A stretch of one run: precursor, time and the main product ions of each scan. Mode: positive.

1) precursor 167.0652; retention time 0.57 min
[103.054, 7],[109.066, 7],[120.079, 100],[121.084, 23]
[122.022, 4],[125.061, 7],[151.052, 5],[167.067, 61]

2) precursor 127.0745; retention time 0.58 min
[81.071, 19],[83.047, 21],[85.029, 32],[85.063, 29]
[97.031, 10],[99.078, 41],[100.087, 9],[109.068, 11]
[109.146, 10],[127.073, 100]

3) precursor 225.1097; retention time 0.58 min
[83.047, 9],[112.090, 8],[123.078, 9],[176.037, 13]
[178.085, 14],[192.074, 8],[197.041, 9],[206.080, 10]
[207.090, 9],[225.108, 100]

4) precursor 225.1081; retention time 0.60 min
[100.040, 5],[132.080, 6],[139.127, 5],[178.088, 10]
[180.059, 5],[180.100, 6],[181.054, 7],[204.056, 5]
[206.075, 8],[225.109, 100]

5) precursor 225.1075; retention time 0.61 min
[112.972, 3],[136.938, 3],[145.098, 3],[179.068, 4]
[182.036, 3],[206.086, 5],[207.081, 4],[208.066, 6]
[209.071, 4],[225.109, 100]

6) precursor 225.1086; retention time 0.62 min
[121.085, 5],[148.116, 6],[152.060, 5],[181.119, 5]
[189.129, 6],[195.052, 5],[206.082, 6],[209.080, 5]
[214.951, 6],[225.107, 100]

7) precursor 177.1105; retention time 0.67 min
[95.084, 5],[97.064, 24],[98.067, 5],[113.062, 5]
[141.060, 4],[141.090, 100],[142.095, 5],[159.063, 5]
[159.105, 13]

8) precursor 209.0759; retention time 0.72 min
[93.072, 7],[121.061, 12],[126.105, 7],[134.066, 8]
[141.094, 8],[148.112, 9],[155.054, 8],[161.045, 7]
[200.134, 7],[209.079, 100]

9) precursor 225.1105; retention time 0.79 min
[98.977, 6],[148.092, 7],[153.051, 7],[154.075, 7]
[157.082, 7],[162.092, 7],[171.084, 7],[175.087, 7]
[199.066, 9],[225.110, 100]

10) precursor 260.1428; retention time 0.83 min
[125.062, 15],[137.028, 12],[143.105, 32],[155.075, 15]
[170.077, 13],[171.089, 47],[180.088, 100],[181.099, 21]
[199.062, 27],[235.098, 21]

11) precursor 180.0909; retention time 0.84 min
[96.992, 5],[118.045, 9],[125.095, 5],[127.047, 8]
[143.108, 5],[145.058, 4],[155.042, 6],[160.075, 6]
[171.085, 100],[180.090, 25]

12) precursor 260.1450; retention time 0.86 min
[127.038, 12],[143.106, 14],[155.066, 8],[171.085, 72]
[172.053, 8],[179.083, 11],[180.089, 100],[181.051, 11]
[185.138, 8],[197.087, 8]

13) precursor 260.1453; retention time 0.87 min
[109.041, 8],[125.095, 13],[143.103, 21],[162.080, 14]
[171.085, 62],[179.080, 11],[180.090, 100],[181.098, 8]
[199.063, 26],[217.074, 10]

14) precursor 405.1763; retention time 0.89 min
[181.052, 30],[199.063, 52],[217.074, 36],[229.106, 22]
[235.056, 16],[245.069, 100],[263.082, 37],[359.182, 26]
[360.183, 14],[403.169, 24]

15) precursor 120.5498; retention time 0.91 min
[79.055, 5],[81.072, 5],[92.033, 7],[97.022, 8]
[97.991, 8],[100.036, 40],[109.041, 55],[109.141, 5]
[117.038, 5],[118.046, 100]

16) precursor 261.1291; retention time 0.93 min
[107.084, 11],[125.092, 8],[126.086, 7],[143.101, 8]
[165.093, 8],[171.082, 24],[180.090, 54],[209.159, 8]
[243.029, 8],[261.131, 100]

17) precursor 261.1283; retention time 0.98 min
[115.022, 8],[124.077, 7],[132.106, 9],[169.053, 7]
[170.066, 8],[180.090, 13],[181.123, 7],[192.066, 9]
[242.060, 7],[261.131, 100]

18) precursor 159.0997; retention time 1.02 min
[81.070, 9],[95.087, 7],[97.064, 27],[99.079, 4]
[113.092, 6],[123.081, 12],[141.090, 100],[159.099, 22]

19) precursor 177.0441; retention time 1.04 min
[97.064, 30],[99.079, 21],[136.039, 11],[141.090, 100]
[153.051, 9],[154.043, 9],[154.061, 7],[154.942, 8]
[156.064, 10],[159.100, 19]

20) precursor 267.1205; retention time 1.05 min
[137.093, 7],[167.108, 7],[174.056, 8],[178.081, 8]
[179.078, 7],[190.052, 7],[206.091, 9],[222.156, 7]
[251.060, 7],[267.119, 100]

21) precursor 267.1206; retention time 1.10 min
[108.038, 6],[155.042, 6],[179.042, 6],[180.096, 6]
[190.046, 5],[191.077, 7],[193.079, 6],[207.076, 6]
[251.140, 6],[267.119, 100]

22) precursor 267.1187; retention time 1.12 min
[111.040, 8],[111.079, 8],[143.054, 8],[143.111, 11]
[167.070, 10],[187.082, 9],[200.990, 9],[209.074, 8]
[217.035, 9],[267.120, 100]

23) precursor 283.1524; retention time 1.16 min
[111.977, 8],[121.029, 10],[163.034, 11],[179.107, 7]
[189.049, 7],[207.047, 10],[218.120, 7],[253.093, 7]
[265.152, 8],[283.148, 100]

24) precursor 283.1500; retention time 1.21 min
[179.037, 8],[195.051, 10],[201.053, 10],[215.040, 8]
[225.051, 8],[243.051, 9],[245.066, 10],[257.065, 9]
[260.960, 10],[283.152, 100]

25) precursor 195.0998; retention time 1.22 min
[89.059, 26],[98.984, 22],[109.036, 24],[120.062, 35]
[165.068, 27],[173.049, 31],[177.089, 24],[179.062, 53]
[179.100, 27],[195.102, 100]

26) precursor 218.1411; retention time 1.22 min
[101.070, 9],[125.057, 8],[141.015, 9],[155.111, 21]
[165.093, 23],[170.913, 8],[183.101, 100],[184.117, 8]
[185.131, 8],[201.111, 13]

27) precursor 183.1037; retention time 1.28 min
[97.063, 6],[99.045, 9],[123.080, 16],[125.059, 21]
[137.095, 16],[141.093, 4],[141.959, 7],[155.104, 11]
[165.090, 49],[183.100, 100]

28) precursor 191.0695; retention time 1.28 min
[119.021, 8],[119.048, 100],[120.972, 7],[127.076, 7]
[133.093, 6],[145.023, 6],[146.934, 6],[147.090, 8]
[155.106, 6],[170.058, 7]

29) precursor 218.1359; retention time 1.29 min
[81.039, 5],[85.064, 10],[99.042, 12],[155.109, 4]
[165.090, 8],[181.088, 7],[183.099, 100],[184.107, 14]
[201.112, 16]

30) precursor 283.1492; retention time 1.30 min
[139.099, 10],[159.046, 10],[162.053, 9],[183.098, 9]
[195.068, 8],[229.133, 10],[238.110, 12],[265.145, 12]
[281.138, 10],[283.152, 100]

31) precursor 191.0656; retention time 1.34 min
[99.001, 9],[119.047, 100],[129.069, 8],[146.047, 12]
[149.098, 12],[155.108, 12],[167.956, 8],[167.986, 15]
[169.060, 16],[191.065, 39]

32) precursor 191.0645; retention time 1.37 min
[95.079, 14],[119.050, 100],[123.962, 13],[136.934, 14]
[151.013, 21],[158.064, 25],[163.045, 13],[165.063, 27]
[180.036, 13],[191.067, 60]

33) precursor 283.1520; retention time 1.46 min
[89.060, 6],[90.059, 8],[126.066, 6],[167.083, 7]
[220.084, 9],[221.045, 7],[225.077, 6],[252.828, 7]
[257.068, 9],[283.152, 100]

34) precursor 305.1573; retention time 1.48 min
[111.081, 8],[137.057, 37],[139.037, 8],[178.019, 8]
[181.119, 11],[215.089, 9],[223.091, 8],[273.109, 11]
[286.140, 10],[305.154, 100]

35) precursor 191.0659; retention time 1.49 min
[85.065, 9],[119.048, 100],[120.050, 20],[121.993, 12]
[127.111, 9],[129.065, 9],[147.029, 10],[167.049, 9]
[173.085, 8],[191.066, 52]

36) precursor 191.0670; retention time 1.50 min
[84.963, 8],[100.075, 9],[119.048, 100],[144.104, 19]
[145.105, 9],[155.104, 10],[159.094, 8],[167.062, 8]
[169.060, 8],[191.065, 53]

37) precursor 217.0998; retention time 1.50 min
[99.045, 10],[144.081, 25],[145.084, 8],[155.106, 17]
[165.087, 15],[170.155, 8],[183.101, 100],[184.103, 9]
[201.113, 8],[217.103, 22]

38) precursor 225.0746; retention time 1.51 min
[111.053, 40],[119.048, 42],[141.052, 50],[143.084, 39]
[162.026, 37],[178.121, 40],[187.012, 48],[207.134, 100]
[208.104, 48],[223.096, 61]

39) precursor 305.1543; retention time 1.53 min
[123.036, 13],[137.059, 100],[138.063, 11],[153.074, 8]
[176.067, 9],[214.118, 9],[236.061, 10],[274.122, 9]
[303.128, 8],[305.155, 34]

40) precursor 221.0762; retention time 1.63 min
[113.984, 37],[124.126, 12],[139.073, 25],[159.110, 11]
[165.007, 18],[167.075, 17],[183.025, 17],[200.055, 13]
[210.067, 11],[221.077, 100]

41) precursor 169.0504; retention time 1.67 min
[107.086, 5],[109.027, 10],[109.065, 7],[125.058, 4]
[126.030, 17],[141.053, 59],[142.058, 4],[151.033, 4]
[153.091, 4],[169.048, 100]

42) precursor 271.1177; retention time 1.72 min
[163.070, 7],[207.053, 7],[212.067, 10],[213.074, 7]
[225.158, 7],[226.144, 8],[228.104, 8],[229.067, 7]
[269.101, 8],[271.117, 100]

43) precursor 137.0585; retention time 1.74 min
[85.086, 5],[93.066, 11],[94.023, 4],[94.042, 5]
[122.070, 4],[137.060, 100]

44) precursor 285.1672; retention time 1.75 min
[113.074, 24],[182.153, 24],[191.111, 15],[211.079, 16]
[225.088, 19],[225.159, 16],[268.163, 22],[271.167, 41]
[283.154, 29],[285.170, 100]

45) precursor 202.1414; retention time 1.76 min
[93.072, 9],[95.089, 14],[107.083, 9],[140.108, 13]
[141.096, 13],[155.106, 10],[156.137, 88],[158.116, 21]
[187.097, 10],[202.142, 100]

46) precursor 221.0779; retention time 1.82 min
[88.042, 8],[119.078, 6],[143.068, 12],[157.085, 8]
[163.059, 6],[173.023, 6],[181.031, 6],[199.051, 7]
[201.073, 7],[221.076, 100]

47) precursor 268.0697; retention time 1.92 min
[79.052, 65],[85.061, 63],[121.064, 61],[123.052, 84]
[137.095, 100],[197.137, 73],[209.078, 61],[227.099, 69]
[251.095, 67],[251.123, 76]

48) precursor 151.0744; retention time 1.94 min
[92.010, 10],[95.083, 12],[96.014, 11],[105.071, 21]
[107.053, 11],[123.078, 54],[128.032, 11],[146.996, 11]
[148.058, 14],[151.075, 100]

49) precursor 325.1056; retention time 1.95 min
[154.057, 15],[159.031, 10],[165.054, 14],[185.080, 15]
[207.062, 11],[223.051, 17],[259.060, 24],[268.070, 36]
[322.050, 12],[323.146, 100]

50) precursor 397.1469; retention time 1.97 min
[113.095, 6],[167.072, 15],[184.076, 8],[185.086, 12]
[209.076, 26],[234.083, 11],[259.063, 6],[300.147, 6]
[395.171, 7],[397.145, 100]

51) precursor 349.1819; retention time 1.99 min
[125.059, 9],[153.054, 34],[154.063, 7],[170.055, 5]
[185.081, 100],[186.084, 13],[349.184, 67]

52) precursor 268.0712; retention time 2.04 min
[100.045, 89],[111.081, 77],[123.040, 94],[132.090, 83]
[149.098, 94],[165.024, 80],[165.087, 100],[183.123, 83]
[251.096, 94],[251.124, 97]

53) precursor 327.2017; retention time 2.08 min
[89.058, 100],[107.034, 14],[116.068, 16],[133.085, 65]
[177.115, 44],[178.117, 13],[200.100, 19],[319.130, 17]
[325.160, 100],[327.197, 58]

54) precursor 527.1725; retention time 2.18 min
[156.013, 19],[253.095, 16],[267.116, 30],[269.102, 11]
[269.135, 21],[271.031, 65],[281.134, 21],[283.116, 19]
[283.151, 88],[527.176, 100]

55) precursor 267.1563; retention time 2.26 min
[105.064, 5],[128.060, 7],[173.093, 8],[189.127, 6]
[226.080, 5],[231.142, 7],[249.109, 9],[249.148, 9]
[251.128, 6],[267.157, 100]

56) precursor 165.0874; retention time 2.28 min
[95.051, 9],[95.086, 9],[105.062, 7],[107.046, 9]
[125.107, 11],[131.053, 8],[135.055, 9],[136.092, 8]
[154.055, 9],[165.089, 100]

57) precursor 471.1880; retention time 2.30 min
[181.048, 11],[213.113, 12],[234.081, 19],[239.123, 14]
[281.129, 19],[283.154, 26],[309.128, 11],[468.195, 25]
[469.244, 11],[471.184, 100]

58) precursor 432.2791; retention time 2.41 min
[87.044, 6],[89.059, 37],[133.084, 38],[177.113, 8]
[221.136, 7],[225.114, 7],[261.107, 6],[415.254, 100]
[416.255, 20],[432.282, 61]

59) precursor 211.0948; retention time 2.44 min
[109.066, 20],[149.052, 12],[153.088, 15],[165.066, 12]
[167.069, 18],[175.110, 20],[179.061, 12],[193.081, 20]
[193.138, 15],[211.096, 100]

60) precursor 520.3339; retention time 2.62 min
[89.058, 25],[133.086, 50],[177.113, 11],[189.090, 15]
[219.101, 84],[265.102, 12],[307.151, 14],[503.304, 100]
[504.310, 26],[520.336, 76]

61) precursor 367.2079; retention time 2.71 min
[95.047, 4],[148.049, 19],[218.128, 29],[219.139, 6]
[236.139, 89],[237.144, 7],[349.203, 5],[365.156, 9]
[365.193, 6],[367.209, 100]

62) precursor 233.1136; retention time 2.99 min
[123.039, 6],[146.102, 5],[151.120, 5],[156.060, 7]
[173.067, 5],[179.092, 5],[185.062, 5],[187.081, 6]
[213.100, 11],[233.115, 100]

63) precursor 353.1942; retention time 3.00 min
[127.077, 4],[169.086, 6],[209.111, 4],[219.054, 4]
[328.098, 5],[335.184, 10],[351.141, 4],[351.176, 44]
[351.215, 36],[353.192, 100]

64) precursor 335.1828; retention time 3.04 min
[151.070, 5],[163.147, 5],[167.065, 6],[188.115, 4]
[251.136, 4],[277.099, 5],[318.179, 5],[325.967, 4]
[333.162, 4],[335.180, 100]

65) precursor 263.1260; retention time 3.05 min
[81.070, 6],[104.119, 6],[130.060, 11],[134.061, 7]
[163.073, 10],[176.090, 7],[232.099, 6],[233.089, 10]
[246.169, 7],[263.123, 100]

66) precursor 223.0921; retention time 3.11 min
[97.069, 8],[137.060, 12],[163.042, 7],[163.116, 10]
[165.133, 7],[181.065, 11],[193.065, 9],[207.126, 9]
[207.139, 11],[223.094, 100]

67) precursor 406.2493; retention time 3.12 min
[89.059, 24],[124.079, 18],[133.085, 100],[155.097, 20]
[167.074, 20],[177.112, 46],[181.047, 23],[221.138, 18]
[265.154, 18],[389.193, 15]

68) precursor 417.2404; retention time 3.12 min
[89.059, 51],[102.067, 15],[133.085, 33],[144.079, 20]
[166.089, 19],[167.069, 100],[177.117, 27],[181.048, 50]
[188.101, 19],[399.201, 19]

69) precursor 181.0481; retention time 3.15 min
[99.079, 5],[110.037, 6],[113.061, 4],[125.061, 9]
[126.056, 4],[155.115, 4],[163.074, 23],[165.092, 5]
[175.029, 5],[181.050, 100]

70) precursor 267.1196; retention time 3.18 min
[84.081, 9],[125.102, 8],[153.053, 8],[161.137, 9]
[183.096, 9],[205.121, 8],[209.118, 9],[250.182, 9]
[265.146, 8],[267.119, 100]

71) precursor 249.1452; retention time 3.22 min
[93.065, 3],[111.078, 2],[152.010, 3],[172.104, 3]
[201.095, 3],[202.082, 2],[205.050, 2],[226.125, 3]
[232.104, 2],[249.145, 100]

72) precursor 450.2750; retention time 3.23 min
[89.059, 75],[133.084, 100],[155.097, 49],[177.112, 85]
[181.053, 33],[199.121, 42],[221.141, 38],[223.152, 30]
[249.149, 32],[436.269, 33]

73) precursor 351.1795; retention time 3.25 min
[155.100, 5],[209.116, 5],[235.092, 39],[293.135, 18]
[293.172, 5],[316.190, 5],[333.203, 7],[349.162, 26]
[349.197, 17],[351.183, 100]

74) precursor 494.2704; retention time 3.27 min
[89.058, 11],[133.086, 12],[144.079, 10],[160.080, 7]
[188.105, 13],[337.159, 8],[491.226, 7],[491.265, 18]
[492.259, 12],[494.275, 100]

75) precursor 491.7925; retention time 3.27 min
[89.059, 61],[167.102, 50],[177.111, 47],[188.102, 48]
[217.089, 56],[254.143, 67],[307.113, 53],[457.210, 53]
[483.782, 45],[489.211, 100]

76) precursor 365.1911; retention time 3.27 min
[167.067, 4],[251.130, 8],[291.144, 4],[303.152, 5]
[331.192, 4],[345.194, 4],[347.182, 8],[349.203, 12]
[363.181, 13],[365.193, 100]

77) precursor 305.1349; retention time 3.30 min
[97.031, 3],[141.043, 3],[154.079, 3],[191.037, 3]
[203.103, 3],[243.170, 3],[275.141, 4],[287.174, 3]
[303.151, 3],[305.136, 100]

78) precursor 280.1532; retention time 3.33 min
[127.073, 21],[137.097, 20],[147.080, 24],[232.169, 31]
[233.177, 19],[239.051, 19],[245.150, 32],[262.144, 32]
[278.175, 21],[280.154, 100]

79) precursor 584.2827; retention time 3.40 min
[181.046, 9],[184.072, 100],[268.077, 6],[581.291, 8]
[581.326, 10],[581.360, 12],[582.237, 7],[582.306, 9]
[582.369, 10],[584.282, 53]

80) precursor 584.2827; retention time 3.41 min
[141.093, 5],[181.052, 6],[184.072, 90],[185.083, 5]
[359.139, 4],[385.154, 5],[581.303, 16],[582.234, 12]
[582.321, 99],[584.284, 100]

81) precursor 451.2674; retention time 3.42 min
[125.094, 5],[135.080, 11],[335.187, 4],[431.236, 8]
[434.249, 5],[435.274, 5],[449.159, 5],[449.220, 14]
[449.248, 25],[451.264, 100]

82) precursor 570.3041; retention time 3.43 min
[124.998, 9],[133.087, 7],[166.091, 7],[184.073, 100]
[210.116, 9],[254.143, 6],[567.319, 14],[568.251, 7]
[568.290, 12],[570.302, 73]

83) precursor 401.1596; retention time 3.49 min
[97.064, 38],[157.085, 38],[167.070, 76],[217.084, 89]
[245.135, 100],[247.089, 29],[330.108, 53],[351.124, 50]
[383.147, 84],[401.162, 82]

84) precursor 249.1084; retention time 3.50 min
[101.059, 3],[138.985, 3],[159.084, 4],[161.058, 6]
[173.096, 3],[191.106, 6],[235.099, 4],[240.105, 4]
[247.077, 7],[249.110, 100]

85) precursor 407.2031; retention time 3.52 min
[167.066, 4],[233.116, 5],[251.125, 28],[252.127, 5]
[293.134, 8],[387.222, 3],[389.199, 6],[405.187, 18]
[405.224, 10],[407.205, 100]

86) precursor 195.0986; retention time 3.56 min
[95.048, 5],[107.086, 6],[120.083, 5],[135.043, 5]
[163.036, 15],[177.091, 7],[184.075, 5],[186.091, 6]
[191.976, 6],[195.101, 100]

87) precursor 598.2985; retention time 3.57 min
[125.000, 5],[184.072, 100],[595.308, 5],[595.355, 7]
[598.297, 79]

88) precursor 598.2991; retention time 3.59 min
[124.998, 6],[184.072, 100],[185.075, 8],[299.110, 5]
[595.343, 7],[598.296, 75]

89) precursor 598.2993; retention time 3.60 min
[124.998, 4],[184.072, 100],[185.075, 10],[299.113, 10]
[323.183, 5],[595.313, 6],[595.349, 9],[596.275, 5]
[596.351, 10],[598.299, 66]

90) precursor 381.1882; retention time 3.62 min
[99.045, 15],[137.096, 8],[165.089, 11],[301.168, 7]
[344.185, 7],[363.168, 9],[363.217, 7],[364.203, 8]
[379.208, 45],[381.189, 100]

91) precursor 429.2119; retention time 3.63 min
[125.093, 25],[141.087, 21],[175.070, 20],[223.133, 21]
[243.124, 19],[287.150, 35],[411.209, 25],[426.227, 18]
[427.233, 51],[429.210, 100]

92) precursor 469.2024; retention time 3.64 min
[222.096, 8],[225.071, 8],[267.116, 8],[291.128, 9]
[409.219, 8],[431.239, 8],[449.254, 12],[450.254, 11]
[467.262, 90],[469.207, 100]

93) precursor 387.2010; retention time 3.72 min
[83.085, 24],[125.060, 28],[125.095, 29],[153.050, 20]
[155.101, 16],[195.093, 18],[251.159, 18],[335.227, 18]
[385.208, 19],[387.199, 100]

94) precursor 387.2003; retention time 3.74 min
[83.081, 10],[123.116, 11],[127.073, 11],[189.113, 12]
[199.133, 10],[213.115, 10],[335.225, 10],[351.217, 12]
[352.226, 12],[387.199, 100]

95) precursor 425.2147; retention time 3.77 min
[81.071, 10],[95.087, 8],[165.085, 7],[193.121, 8]
[223.088, 10],[223.130, 13],[409.242, 9],[423.205, 32]
[423.274, 9],[425.212, 100]

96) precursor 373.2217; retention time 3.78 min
[83.086, 17],[121.101, 12],[125.096, 14],[155.101, 12]
[157.087, 22],[165.092, 14],[177.091, 12],[279.102, 12]
[281.172, 13],[373.225, 100]

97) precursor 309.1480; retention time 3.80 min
[99.042, 18],[133.066, 17],[147.045, 28],[161.057, 24]
[162.066, 28],[235.075, 23],[291.194, 14],[307.152, 19]
[307.187, 60],[309.150, 100]

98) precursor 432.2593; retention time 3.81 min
[152.106, 31],[155.070, 33],[155.103, 34],[167.106, 30]
[171.121, 30],[227.126, 33],[245.135, 34],[414.249, 100]
[415.262, 58],[417.262, 50]

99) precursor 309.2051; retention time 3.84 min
[99.045, 9],[127.072, 10],[127.110, 15],[151.076, 12]
[165.124, 10],[191.101, 10],[233.155, 10],[294.177, 10]
[307.185, 42],[309.203, 100]

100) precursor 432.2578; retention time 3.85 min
[97.066, 21],[97.100, 36],[125.094, 48],[170.117, 64]
[227.126, 36],[245.137, 37],[259.152, 26],[414.250, 100]
[415.236, 38],[432.256, 21]

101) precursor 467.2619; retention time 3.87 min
[121.099, 12],[195.067, 13],[209.046, 13],[251.123, 48]
[263.081, 15],[265.141, 13],[449.262, 18],[464.234, 16]
[465.247, 88],[467.264, 100]

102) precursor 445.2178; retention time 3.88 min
[95.048, 46],[155.103, 51],[171.097, 51],[263.081, 57]
[411.279, 51],[443.168, 50],[443.196, 61],[443.225, 58]
[443.254, 64],[445.221, 100]

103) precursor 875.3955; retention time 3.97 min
[227.053, 9],[245.070, 6],[287.081, 7],[441.211, 10]
[452.258, 6],[453.211, 30],[454.213, 5],[457.175, 100]
[458.175, 22],[875.393, 12]

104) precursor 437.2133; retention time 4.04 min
[125.095, 4],[139.112, 4],[195.102, 4],[235.091, 4]
[285.018, 6],[350.204, 4],[417.257, 5],[435.233, 37]
[435.272, 81],[437.215, 100]

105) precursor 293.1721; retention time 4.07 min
[107.082, 19],[109.063, 17],[113.093, 10],[198.109, 16]
[209.112, 14],[220.098, 11],[275.166, 16],[277.142, 15]
[291.161, 14],[293.174, 100]

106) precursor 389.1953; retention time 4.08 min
[151.074, 8],[161.096, 9],[175.072, 9],[177.131, 10]
[217.097, 7],[239.086, 7],[369.244, 10],[387.178, 16]
[387.228, 14],[389.196, 100]

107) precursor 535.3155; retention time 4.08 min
[143.106, 6],[173.101, 8],[193.053, 6],[209.123, 7]
[211.095, 6],[217.112, 7],[519.324, 9],[532.277, 7]
[533.311, 50],[535.323, 100]

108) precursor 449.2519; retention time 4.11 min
[189.122, 6],[209.121, 7],[223.130, 6],[245.141, 8]
[263.114, 6],[431.235, 6],[433.275, 7],[446.265, 6]
[447.237, 30],[449.249, 100]

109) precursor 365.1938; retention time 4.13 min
[99.046, 13],[147.115, 19],[151.068, 11],[167.069, 12]
[189.109, 11],[223.132, 11],[347.188, 14],[363.181, 17]
[363.206, 23],[365.198, 100]

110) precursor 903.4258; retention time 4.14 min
[227.059, 15],[245.069, 5],[263.081, 5],[283.085, 10]
[301.095, 12],[455.223, 10],[471.190, 100],[472.194, 21]
[473.193, 6],[903.421, 17]

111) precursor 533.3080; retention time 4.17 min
[125.097, 17],[139.078, 15],[309.167, 15],[381.296, 14]
[381.316, 14],[399.327, 63],[417.341, 31],[497.295, 17]
[531.283, 28],[533.304, 100]

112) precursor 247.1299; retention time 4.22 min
[136.076, 10],[144.980, 13],[153.031, 11],[187.051, 11]
[207.022, 12],[207.092, 9],[212.066, 9],[212.095, 9]
[218.075, 10],[247.130, 100]

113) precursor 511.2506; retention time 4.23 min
[119.084, 12],[153.094, 15],[165.131, 9],[184.104, 10]
[203.102, 10],[476.301, 12],[479.295, 9],[508.265, 13]
[509.275, 40],[511.254, 100]

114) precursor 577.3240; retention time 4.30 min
[308.182, 15],[351.216, 15],[373.218, 30],[417.223, 15]
[542.303, 20],[557.305, 16],[559.303, 25],[561.304, 15]
[574.325, 17],[575.317, 100]

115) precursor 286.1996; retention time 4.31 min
[86.099, 27],[137.097, 24],[155.075, 13],[155.105, 100]
[156.107, 17],[225.141, 14],[249.189, 14],[267.199, 15]
[268.141, 13],[268.192, 19]

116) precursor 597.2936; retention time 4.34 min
[125.093, 8],[149.094, 8],[163.114, 12],[245.069, 8]
[307.188, 10],[580.359, 8],[594.330, 34],[594.375, 21]
[595.336, 55],[597.291, 100]

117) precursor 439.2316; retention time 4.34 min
[139.114, 9],[191.130, 10],[221.151, 8],[312.114, 8]
[385.239, 8],[405.234, 9],[436.275, 9],[437.212, 8]
[437.260, 20],[439.230, 100]

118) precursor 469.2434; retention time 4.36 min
[99.043, 5],[139.075, 8],[183.094, 7],[227.128, 12]
[275.164, 8],[293.182, 6],[323.166, 5],[467.227, 30]
[467.264, 26],[469.243, 100]
